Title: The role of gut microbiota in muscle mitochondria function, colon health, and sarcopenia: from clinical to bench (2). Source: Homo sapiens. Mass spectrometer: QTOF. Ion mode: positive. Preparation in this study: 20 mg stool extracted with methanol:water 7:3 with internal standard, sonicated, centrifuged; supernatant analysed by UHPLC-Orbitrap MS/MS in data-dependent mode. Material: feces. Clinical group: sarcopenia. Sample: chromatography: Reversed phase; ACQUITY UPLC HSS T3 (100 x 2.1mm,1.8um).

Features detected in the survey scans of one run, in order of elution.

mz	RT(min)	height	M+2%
241.104	5.59	3.3e2	-
435.274	5.60	1.1e3	-
276.159	5.60	1.1e3	-
193.122	5.60	8.5e2	-
406.139	5.60	5.2e2	-
247.169	5.60	3.5e2	-
288.159	5.60	3.5e2	-
377.280	5.60	8.9e2	-
331.165	5.60	4.3e2	-
399.321	5.62	1.3e3	-
397.305	5.62	6.4e2	-
381.309	5.62	3.6e2	-
377.231	5.62	2.7e2	-
130.024	5.63	9.9e2	-
349.175	5.63	6.5e2	-
194.118	5.63	5.8e2	-
210.113	5.63	4.9e2	-
363.156	5.63	4.3e2	-
473.216	5.63	4.1e2	-
293.210	5.63	4.0e2	-
338.967	5.63	3.3e2	-
263.163	5.63	2.8e2	-
443.238	5.64	6.2e2	-
347.242	5.64	4.3e2	-
336.144	5.65	6.8e2	-
311.220	5.65	5.8e2	-
371.157	5.65	4.5e2	-
495.177	5.65	1.5e3	-
935.416	5.65	1.5e3	-
239.164	5.65	5.6e2	-
422.310	5.65	5.4e2	-
279.157	5.65	5.0e2	-
718.334	5.65	3.4e2	-
225.148	5.65	2.9e2	-
473.250	5.67	9.6e2	-
335.220	5.67	2.8e2	-
451.269	5.68	4.5e2	-
313.107	5.70	7.5e2	-
398.341	5.70	4.6e2	-
186.119	5.70	2.8e2	-
401.277	5.71	8.1e2	-
342.227	5.71	3.7e2	-
545.309	5.72	3.5e2	-
592.320	5.72	2.8e2	-
365.316	5.73	9.5e2	-
407.298	5.74	4.5e2	-
204.098	5.75	7.6e2	-
418.212	5.76	5.6e2	-
669.311	5.76	5.2e2	-
433.219	5.78	4.6e2	-
359.326	5.79	8.9e2	-
345.181	5.79	7.0e2	-
82.998	5.79	3.0e2	-
207.137	5.79	2.6e2	-
244.191	5.80	1.5e3	-
227.164	5.80	7.3e2	-
209.154	5.80	7.0e2	-
225.184	5.80	3.2e2	-
235.132	5.80	2.8e2	-
545.178	5.81	6.8e2	-
225.148	5.81	3.2e2	-
99.980	5.81	3.1e2	-
407.299	5.83	1.5e3	-
279.232	5.83	6.4e2	-
329.149	5.83	5.4e2	-
445.254	5.84	5.7e2	-
297.241	5.84	4.8e2	-
275.175	5.85	4.4e2	-
464.373	5.85	4.8e2	-
190.126	5.85	4.4e2	-
305.172	5.86	6.9e2	-
383.203	5.86	3.5e2	-
607.310	5.86	3.5e2	-
251.162	5.86	3.3e2	-
267.157	5.86	3.1e2	-
353.230	5.87	4.2e2	-
231.178	5.88	1.2e3	-
249.188	5.88	7.3e2	-
271.170	5.88	4.8e2	-
543.295	5.89	1.0e3	-
223.169	5.89	5.4e2	-
349.198	5.89	5.3e2	-
468.248	5.89	6.3e2	-
265.179	5.90	9.8e2	-
246.222	5.90	3.5e2	-
545.310	5.91	8.4e2	-
365.193	5.92	6.3e2	-
283.190	5.92	5.3e2	-
318.228	5.92	4.2e2	-
300.217	5.92	4.1e2	-
107.070	5.92	3.6e2	-
397.306	5.92	3.1e2	-
235.131	5.93	2.9e2	-
99.979	5.93	2.8e2	-
314.268	5.94	4.9e2	-
363.300	5.94	3.4e2	-
341.193	5.94	3.1e2	-
82.998	5.94	2.8e2	-
259.144	5.95	7.2e2	-
213.148	5.95	4.5e2	-
